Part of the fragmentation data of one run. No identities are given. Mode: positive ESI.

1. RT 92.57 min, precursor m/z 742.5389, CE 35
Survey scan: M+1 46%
# m/z  интенсивность
601.524  765
602.535  999

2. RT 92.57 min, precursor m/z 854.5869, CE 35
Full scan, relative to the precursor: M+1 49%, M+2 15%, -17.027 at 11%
# m/z  интенсивность
291.248  80
793.396  46
837.408  999

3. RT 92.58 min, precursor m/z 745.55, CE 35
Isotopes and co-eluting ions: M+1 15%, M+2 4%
# m/z  интенсивность
602.530  167
603.702  198
604.594  999

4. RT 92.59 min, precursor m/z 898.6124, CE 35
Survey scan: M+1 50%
# m/z  интенсивность
291.134  78
335.134  52
353.126  43
397.181  43
881.379  999
882.488  577

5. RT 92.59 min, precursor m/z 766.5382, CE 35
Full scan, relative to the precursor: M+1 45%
# m/z  интенсивность
291.188  64
624.934  43
625.563  999
722.703  64
749.400  494

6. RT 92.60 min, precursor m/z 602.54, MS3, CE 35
# m/z  интенсивность
182.210  47
185.100  89
187.387  47
203.305  96
213.129  50
245.281  78
247.250  294
249.233  65
250.368  146
263.234  436
264.806  480
265.421  859
266.363  397
283.316  50
301.240  93
315.625  44
319.456  999
320.576  171
322.229  146
335.339  124
339.281  176
461.649  58
491.482  119
509.676  210
527.581  140
528.574  447
546.539  59

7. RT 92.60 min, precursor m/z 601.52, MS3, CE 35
# m/z  интенсивность
175.158  109
186.991  41
189.164  146
193.074  103
217.140  63
237.374  42
245.228  153
247.252  163
249.171  116
263.271  959
265.281  999
272.987  45
283.153  99
301.424  56
317.381  44
319.372  667
321.325  185
323.369  49
509.577  188
527.517  741
545.573  62
583.905  55

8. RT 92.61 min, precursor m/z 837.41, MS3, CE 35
# m/z  интенсивность
291.233  999
335.402  192
397.090  634
441.584  497
469.564  397
529.275  154
555.346  163
687.184  117
731.229  831
738.927  135
749.103  237
782.557  145
792.777  328
793.726  661
818.804  117
819.469  778

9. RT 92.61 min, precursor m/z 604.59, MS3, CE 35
# m/z  интенсивность
177.826  66
208.153  125
247.256  388
248.291  108
251.101  343
264.323  393
265.401  184
266.270  999
267.088  115
305.435  350
320.398  273
321.375  170
323.295  54
338.494  132
361.221  102
400.457  138
414.639  195
511.648  55
512.734  62
528.370  274
530.066  117
530.687  510

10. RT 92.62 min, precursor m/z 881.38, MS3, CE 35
# m/z  интенсивность
247.534  394
278.997  440
291.519  477
335.232  561
349.659  763
378.848  586
441.246  212
485.201  621
502.903  228
529.444  589
687.221  606
749.318  886
755.396  411
819.612  999
837.283  311
863.176  559

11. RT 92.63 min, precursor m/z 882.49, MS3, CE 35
# m/z  интенсивность
247.265  332
291.389  464
308.995  291
319.172  216
326.214  121
334.966  395
342.770  134
367.219  80
387.323  230
397.404  86
441.199  194
486.413  172
557.227  86
573.111  87
591.555  142
643.078  149
674.544  126
837.085  243
838.631  999
864.681  345

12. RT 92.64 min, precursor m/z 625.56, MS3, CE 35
# m/z  интенсивность
265.354  102
341.385  999
395.581  45
577.202  42

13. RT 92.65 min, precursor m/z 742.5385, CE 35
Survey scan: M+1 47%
# m/z  интенсивность
601.565  999
602.528  357

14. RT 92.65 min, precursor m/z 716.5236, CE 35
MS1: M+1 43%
# m/z  интенсивность
576.463  999
577.533  201

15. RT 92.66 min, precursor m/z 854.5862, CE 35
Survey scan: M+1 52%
# m/z  интенсивность
291.173  87
335.008  42
397.190  43
749.338  45
793.406  57
837.417  999

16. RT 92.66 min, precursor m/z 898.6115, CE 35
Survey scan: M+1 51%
# m/z  интенсивность
291.156  100
573.269  40
837.223  43
881.388  999
882.462  566

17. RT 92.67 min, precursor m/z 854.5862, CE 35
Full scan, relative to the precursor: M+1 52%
# m/z  интенсивность
291.288  59
335.094  67
793.427  40
837.324  999
838.450  539

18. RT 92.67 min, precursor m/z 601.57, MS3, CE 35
# m/z  интенсивность
189.187  88
191.265  41
192.971  119
199.090  44
203.181  59
205.666  47
235.263  59
237.083  109
241.245  95
245.315  119
247.427  368
249.209  84
263.196  534
265.324  824
275.219  103
301.469  41
309.001  78
319.217  999
335.540  42
339.278  240
357.269  90
367.487  61
405.687  129
509.642  260
527.574  410
545.561  167
583.493  84

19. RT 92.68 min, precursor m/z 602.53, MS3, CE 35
# m/z  интенсивность
175.315  97
177.230  185
190.249  153
203.400  117
221.129  94
245.125  244
246.205  305
247.330  414
248.384  187
255.979  95
263.251  668
264.171  471
265.285  999
266.361  444
301.292  135
303.428  108
319.108  845
320.284  385
321.368  404
338.415  128
340.200  95
388.440  103
425.310  119
509.624  371
510.490  259
527.711  725
528.675  195
545.499  142

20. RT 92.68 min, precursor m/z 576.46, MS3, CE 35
# m/z  интенсивность
171.161  151
179.013  153
181.093  89
187.108  170
192.237  87
195.235  107
219.580  156
221.263  235
227.605  119
235.321  154
237.918  169
239.031  630
240.033  431
245.119  356
246.164  100
248.830  132
263.072  779
264.366  608
266.044  87
281.532  119
297.262  230
319.175  999
320.309  531
321.425  120
362.206  97
484.620  144
502.524  533
520.736  159

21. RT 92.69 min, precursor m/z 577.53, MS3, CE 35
# m/z  интенсивность
175.080  205
176.160  141
188.753  206
204.097  137
222.265  276
235.984  117
238.385  233
239.054  958
240.118  301
241.238  186
243.324  121
245.379  187
246.398  472
247.401  210
255.273  134
263.229  901
264.312  999
265.245  283
301.447  243
302.355  171
303.346  114
319.266  398
320.368  779
321.564  150
375.866  273
466.347  106
484.263  153
502.674  756

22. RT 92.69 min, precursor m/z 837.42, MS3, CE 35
# m/z  интенсивность
261.524  441
291.529  372
305.173  948
317.129  256
353.154  652
403.248  199
431.264  170
440.915  578
485.110  613
513.451  353
572.735  202
596.383  242
643.326  358
705.214  240
731.540  295
793.540  999

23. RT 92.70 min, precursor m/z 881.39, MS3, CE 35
# m/z  интенсивность
608.567  193
681.946  999

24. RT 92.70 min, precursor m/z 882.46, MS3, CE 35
# m/z  интенсивность
267.969  152
271.263  183
291.239  392
335.272  316
354.026  285
354.935  167
367.456  367
469.439  842
487.002  511
506.130  150
529.277  763
555.236  308
561.383  223
573.237  136
617.594  306
661.434  999
749.313  170
755.180  214
794.416  290
838.442  425

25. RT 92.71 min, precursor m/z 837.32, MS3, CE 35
# m/z  интенсивность
260.704  575
335.210  875
351.151  207
394.110  466
441.157  914
511.315  183
573.713  999
793.717  536

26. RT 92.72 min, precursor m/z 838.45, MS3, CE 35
# m/z  интенсивность
247.345  323
261.279  579
291.328  213
308.806  183
317.323  751
322.969  307
335.356  586
353.960  198
387.230  600
392.626  105
397.103  370
399.432  415
404.848  415
486.320  167
512.988  509
529.393  347
556.964  960
705.063  561
705.780  152
706.485  654
731.140  322
750.361  674
792.593  199
793.644  999
819.674  350

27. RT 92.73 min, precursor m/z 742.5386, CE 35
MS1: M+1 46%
# m/z  интенсивность
601.562  999
602.545  457

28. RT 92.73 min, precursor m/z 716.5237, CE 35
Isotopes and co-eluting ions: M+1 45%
# m/z  интенсивность
575.514  999
576.597  85

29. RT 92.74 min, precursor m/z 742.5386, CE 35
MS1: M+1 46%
# m/z  интенсивность
601.712  200
602.583  872
603.611  999

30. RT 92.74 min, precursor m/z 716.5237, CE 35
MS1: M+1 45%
# m/z  интенсивность
576.458  999
577.647  491

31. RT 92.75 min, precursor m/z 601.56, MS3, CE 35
# m/z  интенсивность
195.473  88
226.659  77
245.312  73
247.287  54
249.053  198
263.312  615
265.242  999
303.429  47
319.134  488
335.531  53
339.472  53
527.562  203

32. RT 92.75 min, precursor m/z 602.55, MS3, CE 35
# m/z  интенсивность
177.226  86
199.050  103
203.175  75
245.180  223
247.303  187
248.381  157
251.361  74
263.299  860
264.237  191
265.219  999
266.255  130
284.414  107
291.261  77
301.404  122
319.308  684
320.227  169
321.380  303
322.153  58
339.662  77
340.535  53
357.843  62
443.638  88
510.327  98
527.631  286
528.704  239
545.531  80
546.578  109
584.449  54

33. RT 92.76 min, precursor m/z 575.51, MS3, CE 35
# m/z  интенсивность
163.139  41
171.088  47
175.182  196
177.080  56
185.027  82
188.996  111
193.173  100
199.080  116
203.033  43
217.096  52
221.218  109
235.032  50
239.164  752
245.264  300
263.281  999
283.513  54
297.451  135
301.321  59
313.338  179
319.388  611
335.373  91
361.473  81
386.677  68
483.491  176
499.408  50
501.562  298
519.546  81

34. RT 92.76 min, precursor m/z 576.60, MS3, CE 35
# m/z  интенсивность
163.046  117
174.823  69
175.427  157
177.341  122
181.206  64
189.190  201
195.202  138
198.744  72
209.223  79
220.980  70
235.280  50
237.147  53
239.027  388
240.014  70
245.319  226
246.087  80
259.207  52
263.403  683
264.261  78
265.404  76
301.320  73
313.440  172
319.382  999
321.177  80
351.548  45
483.789  140
501.472  97
519.539  205

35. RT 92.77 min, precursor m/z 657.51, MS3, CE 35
# m/z  интенсивность
184.106  103
315.294  51
392.124  56
474.589  999
597.739  249
598.670  442
600.269  130

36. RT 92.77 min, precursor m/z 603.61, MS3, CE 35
# m/z  интенсивность
175.281  258
178.093  127
185.292  95
195.199  113
200.842  177
205.074  125
206.384  103
222.114  165
233.101  97
243.326  202
263.058  126
264.296  621
265.290  999
266.156  228
267.278  348
283.405  377
302.420  287
320.476  770
336.630  124
339.235  474
359.593  80
411.379  141
494.001  184
511.547  223
528.664  92
529.637  582
532.620  184
549.343  200

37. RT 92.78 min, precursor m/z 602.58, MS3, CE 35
# m/z  интенсивность
179.275  193
195.236  351
209.375  274
227.174  177
245.290  999
247.153  119
249.096  205
263.312  719
265.183  741
275.283  156
318.837  206
319.459  310
320.237  447
322.598  146
327.294  261
393.481  304
417.479  217
511.003  339
527.477  157
528.565  541

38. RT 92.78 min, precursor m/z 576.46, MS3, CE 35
# m/z  интенсивность
175.352  97
176.422  104
177.436  119
185.308  147
203.217  154
207.169  67
221.113  107
222.123  156
232.030  92
239.048  804
240.202  272
245.201  89
246.258  315
263.276  999
264.410  305
273.209  115
283.068  85
311.188  82
319.427  378
320.381  549
331.675  81
339.549  76
448.511  69
484.757  73
502.210  158
502.865  291
520.108  219
558.735  96

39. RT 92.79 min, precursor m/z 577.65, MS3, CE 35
# m/z  интенсивность
165.939  171
179.213  130
200.109  187
219.304  289
221.473  548
237.253  253
239.150  999
240.069  538
240.957  442
246.368  440
247.408  495
249.127  485
263.251  951
264.307  786
265.143  433
267.573  145
274.817  120
295.342  418
319.607  402
320.217  454
321.322  877
341.440  205
362.359  247
409.463  126
501.548  162
502.343  218
503.763  703
521.615  426

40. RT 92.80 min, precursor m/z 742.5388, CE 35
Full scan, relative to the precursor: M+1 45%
# m/z  интенсивность
601.512  999

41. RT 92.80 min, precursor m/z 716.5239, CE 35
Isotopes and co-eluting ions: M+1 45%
# m/z  интенсивность
575.529  999

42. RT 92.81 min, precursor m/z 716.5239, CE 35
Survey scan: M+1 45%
# m/z  интенсивность
575.499  999
576.566  135

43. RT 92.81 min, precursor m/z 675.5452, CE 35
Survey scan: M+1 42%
# m/z  интенсивность
657.475  999
658.229  46

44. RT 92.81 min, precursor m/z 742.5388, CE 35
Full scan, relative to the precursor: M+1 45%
# m/z  интенсивность
601.602  65
602.689  241
603.585  999

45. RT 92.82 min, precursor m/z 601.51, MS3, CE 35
# m/z  интенсивность
177.134  45
189.255  48
223.228  68
245.243  210
247.335  235
249.136  61
261.207  72
263.154  650
265.302  999
301.321  116
319.347  414
321.233  172
335.427  67
339.450  119
471.848  45
509.653  152
527.678  249
545.750  85

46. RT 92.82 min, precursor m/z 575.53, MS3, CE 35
# m/z  интенсивность
162.922  60
166.945  67
175.163  153
177.178  44
189.264  100
213.133  117
217.158  44
221.016  145
231.182  49
233.003  56
238.484  52
239.135  577
243.006  48
245.258  175
259.579  43
263.221  999
265.169  42
279.185  67
295.587  48
297.420  51
319.297  536
335.325  62
337.368  77
361.375  61
385.676  91
483.557  91
501.573  637
539.645  73

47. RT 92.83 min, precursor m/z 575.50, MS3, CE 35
# m/z  интенсивность
163.171  80
167.347  51
175.209  97
189.144  101
213.152  65
221.215  82
239.078  493
241.401  43
245.345  169
249.255  132
263.214  999
283.168  94
297.394  46
301.374  77
319.390  468
337.336  91
501.563  312
519.470  66

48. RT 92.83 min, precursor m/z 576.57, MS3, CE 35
# m/z  интенсивность
163.084  99
174.914  106
177.036  178
189.163  272
199.344  147
203.175  67
217.028  165
231.493  156
237.198  59
239.076  757
239.974  62
243.371  175
245.230  133
249.185  102
255.328  77
263.180  918
264.176  204
277.225  89
279.544  103
297.369  110
301.284  116
313.656  214
319.238  999
320.317  166
465.574  75
501.495  899
502.784  111
519.566  222

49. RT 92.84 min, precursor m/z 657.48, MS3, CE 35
# m/z  интенсивность
183.983  55
336.210  99
385.280  68
474.617  999
597.968  333
598.720  609

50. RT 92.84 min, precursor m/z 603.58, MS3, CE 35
# m/z  интенсивность
174.092  148
190.356  106
195.230  161
205.080  126
209.310  160
238.249  350
245.276  224
246.769  347
248.348  118
249.284  255
263.885  302
264.633  387
265.396  741
266.202  999
267.435  153
319.463  366
320.404  555
321.357  390
339.460  193
386.475  182
408.779  92
512.018  118
528.869  304
529.685  315
546.092  279
547.785  472
585.236  73
586.043  96

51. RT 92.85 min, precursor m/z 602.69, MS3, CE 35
# m/z  интенсивность
172.856  153
179.086  58
194.242  153
232.368  493
263.065  230
264.145  116
265.779  999
267.121  201
320.152  384
321.351  409
337.100  65
416.350  151
529.694  87

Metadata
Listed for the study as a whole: food metagenome, blank sample
Acquired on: LTQ-FT (Thermo Fisher Scientific)
Sample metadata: food: Cheeses (processed); organism: food metagenome
Title: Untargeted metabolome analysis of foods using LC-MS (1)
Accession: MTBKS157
